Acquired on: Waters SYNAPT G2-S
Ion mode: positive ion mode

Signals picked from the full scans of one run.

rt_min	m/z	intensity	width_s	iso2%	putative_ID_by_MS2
9.49	520.3518	2.4e3	43	-
9.49	782.6106	2.1e3	30	-
9.49	361.1453	1.8e3	38	-
9.49	785.6504	1.7e3	55	-
9.49	816.5463	1.7e3	35	-
9.55	524.3693	7.9e6	17	7	LPC 18:0, C26H54NO7P [M+H]+
9.55	546.3498	9.4e5	17	-	LPC 18:0, C26H54NO7P [M+Na]+
9.55	482.3216	7.7e5	12	-
9.55	506.3577	2.4e5	17	-
9.55	464.3111	1.9e5	12	-
9.55	341.3038	1.4e5	17	-
9.55	562.3238	1.4e5	17	10
9.55	184.0731	8.2e4	17	-
9.55	487.2768	7.6e4	17	-
9.55	104.1070	7.1e4	17	-
9.55	443.3319	3.6e4	17	-
9.55	399.3060	2.9e4	17	-
9.55	517.3682	8.6e3	17	-
9.55	503.3318	8.4e3	12	-
9.55	503.2522	3.5e3	21	-
9.55	814.5290	2.3e3	35	-
9.64	504.3032	5.0e4	16	-
9.64	672.4171	2.7e4	21	-
9.64	508.3366	1.5e4	16	-
9.64	662.4363	6.6e3	25	-
9.64	837.6780	2.8e3	47	-
9.64	664.4155	2.7e3	21	-
9.64	813.5203	2.6e3	21	-
9.64	382.3142	1.7e3	38	-
9.70	820.5208	1.5e5	26	-
9.70	786.4996	1.3e4	46	-
9.70	698.4331	9.8e3	12	-
9.70	778.5317	9.2e3	26	-
9.70	170.0961	8.3e3	54	-
9.70	844.5209	7.1e3	26	-
9.70	811.5923	6.5e3	56	-
9.70	761.4460	5.3e3	38	-
9.70	833.5809	5.2e3	56	-
9.70	684.4166	4.4e3	33	-
9.70	782.5145	4.2e3	21	-
9.70	676.4510	3.2e3	17	-
9.70	171.1489	2.8e3	178	-
9.70	800.5367	2.6e3	47	-
9.70	696.4165	2.6e3	35	-
9.76	311.2544	4.2e4	16	-
9.76	510.3886	2.4e4	12	-
9.76	812.6094	5.0e3	51	-
9.76	457.3483	3.6e3	21	-
9.76	305.2461	3.3e3	26	-
9.76	217.1043	2.9e3	72	-
9.76	497.2760	2.1e3	47	-
9.76	782.4977	1.9e3	68	-
9.76	817.5505	1.9e3	35	-
9.84	269.2256	3.9e5	17	-
9.84	538.3837	4.3e4	17	-
9.84	145.1011	1.1e4	30	-
9.84	175.1480	9.9e3	30	-
9.84	820.5793	9.9e3	29	-
9.84	159.1166	9.4e3	25	-
9.84	119.0856	8.8e3	17	-
9.84	189.1638	8.5e3	25	-
9.84	133.1012	5.6e3	33	-
9.84	147.1168	5.5e3	17	-
9.84	805.0478	4.8e3	38	-
9.84	161.1324	4.3e3	12	-
9.84	121.1011	4.2e3	33	-
9.84	135.1169	3.1e3	21	-
9.84	686.4347	2.9e3	21	-
9.84	109.1015	2.6e3	17	-
9.84	743.5717	1.9e3	21	-
9.84	715.5391	1.7e3	21	-
9.90	804.5471	1.0e6	26	21
9.90	830.5621	1.6e5	24	15
9.90	754.5314	1.6e5	12	17
9.90	560.3652	1.2e5	13	-
9.90	369.3500	6.3e4	17	-
9.90	822.5290	3.8e4	29	-
9.90	745.4740	2.6e4	26	-
9.90	828.5453	2.5e4	35	-
9.90	846.5364	2.4e4	29	-
9.90	770.5044	2.2e4	12	32
9.90	842.5630	2.2e4	13	-
9.90	282.2783	1.9e4	17	-
9.90	824.5504	1.5e4	38	26
9.90	834.5943	1.3e4	51	23
9.90	814.5657	1.0e4	17	-
9.90	840.5827	8.2e3	13	-
9.90	700.4478	6.4e3	29	-
9.90	799.5366	5.4e3	30	-
9.90	140.0682	4.7e3	21	-
9.90	621.4822	4.4e3	35	-
9.90	735.5436	4.4e3	21	-
9.90	779.5354	4.1e3	42	-
9.90	792.5891	3.9e3	21	-
9.90	818.6000	3.4e3	21	-
9.90	802.5277	3.4e3	47	-
9.90	712.4498	3.0e3	12	-
9.90	719.5691	2.7e3	26	-
9.90	749.5022	2.3e3	38	-
9.90	813.6090	2.2e3	76	-
9.90	818.5583	2.1e3	51	-
9.90	723.4895	2.1e3	21	-
9.90	762.4510	2.0e3	59	-
9.90	644.5910	1.9e3	12	-
9.90	162.1125	1.8e3	26	-
9.98	732.5494	5.8e4	17	14
10.04	784.5786	1.3e5	24	-
10.04	793.5507	5.3e3	75	-
10.04	325.2699	3.4e3	29	-
10.04	825.5414	1.8e3	71	-
10.12	758.5651	1.0e6	24	11	PC 34:2, C42H80NO8P [M+H]+
10.12	413.3192	6.9e3	24	-
10.12	737.4419	3.6e3	25	-
10.18	781.0474	1.4e4	37	-
10.18	762.5771	2.7e3	20	-
10.18	770.0571	1.9e3	17	-
10.24	780.5469	1.4e6	15	-
10.24	796.5210	2.6e5	15	17
10.24	721.4733	3.2e4	15	11
10.24	574.3809	1.2e4	12	-
10.24	848.5344	9.0e3	62	-
10.24	737.4477	7.0e3	25	19
10.24	597.4810	3.5e3	15	-
10.24	575.4998	3.1e3	15	-
10.24	747.4878	3.1e3	24	-
10.24	758.5193	2.7e3	29	-
10.24	590.3535	2.1e3	17	-
10.24	344.2608	2.1e3	12	-
10.24	781.5023	2.0e3	20	-
10.24	782.0142	1.6e3	15	-
10.32	552.3989	8.4e3	17	-
10.32	820.5275	1.7e3	24	-
10.38	802.5382	1.7e3	17	-
10.46	284.2938	6.1e4	17	-
10.60	849.5372	3.9e3	40	-
10.66	641.5076	1.9e3	17	-
10.72	413.2640	1.6e4	15	-
10.72	217.1043	3.1e3	138	-
10.72	832.5792	1.6e3	62	-
10.80	393.2962	2.9e4	17	-
10.80	615.4915	2.2e3	17	-
10.80	631.4653	2.0e3	17	-
10.93	834.5963	1.8e4	28	12	PC 40:6, C48H84NO8P [M+H]+
10.93	832.5685	1.8e3	25	-
11.07	103.9557	5.6e3	138	-
11.07	338.3399	3.8e3	12	-
11.13	441.2959	3.9e3	20	-
11.13	125.0823	2.0e3	134	-
11.13	215.1252	2.0e3	130	-
11.19	312.3252	3.4e4	15	-
11.19	173.0785	2.2e3	121	-
11.27	828.5503	5.8e3	16	-
11.33	124.0869	9.0e3	179	-
11.33	179.0635	1.8e3	134	-
11.33	273.1663	1.7e3	125	-
11.33	317.1193	1.7e3	93	-
11.46	229.1405	3.4e3	130	-
11.54	816.4906	2.1e3	43	-
11.60	144.9821	3.5e3	138	-
11.60	279.0924	2.6e3	165	-
11.74	708.5074	1.1e5	16	11
11.74	663.4494	5.3e4	16	-
11.74	685.4311	4.2e4	16	11
11.74	701.4051	2.1e4	16	-
11.74	829.5330	2.9e3	20	-
11.74	763.5151	2.2e3	20	-
11.80	804.5490	6.3e4	25	-	PC 38:7, C46H78NO8P [M+H]+
11.80	826.5317	3.4e4	21	-	C46H78NO8P [M+Na]+
11.80	842.5050	1.6e4	25	22	C46H78KNO8P+
11.80	778.5335	5.7e3	40	-
11.80	800.5162	3.4e3	36	-
11.80	767.4563	1.7e3	25	-
11.80	705.4792	1.6e3	23	-
11.87	830.5649	7.8e4	23	-
11.87	833.5727	2.9e3	16	-
11.87	793.4748	2.2e3	20	-
11.87	776.5160	2.0e3	48	-
11.87	839.5364	1.6e3	16	-
11.93	754.5343	3.4e3	48	-
12.01	772.5798	1.8e3	53	-
12.21	105.9538	2.8e3	138	-
12.26	811.5990	6.6e3	40	6
12.26	848.5492	3.8e3	28	-
12.26	146.9802	1.7e3	133	-
12.34	818.5644	4.5e3	20	12
12.34	840.5459	2.6e3	16	-
12.34	762.5020	2.6e3	40	-
12.34	788.5164	1.8e3	32	69
12.40	792.5491	6.4e3	20	-
12.40	815.5364	3.5e3	20	-
12.40	814.5320	3.3e3	20	-
12.40	812.5998	1.9e3	35	-
12.48	780.5492	1.9e5	15	-	PC 36:5, C44H78NO8P [M+H]+
12.48	802.5312	8.6e4	15	-	C44H78NNaO8P+
12.48	818.5051	4.2e4	15	22
12.48	743.4564	3.6e3	20	-
12.48	759.4325	1.7e3	20	-
12.54	730.5336	7.4e3	28	-
12.54	768.5539	1.9e3	20	-
12.68	806.5158	2.5e3	28	-
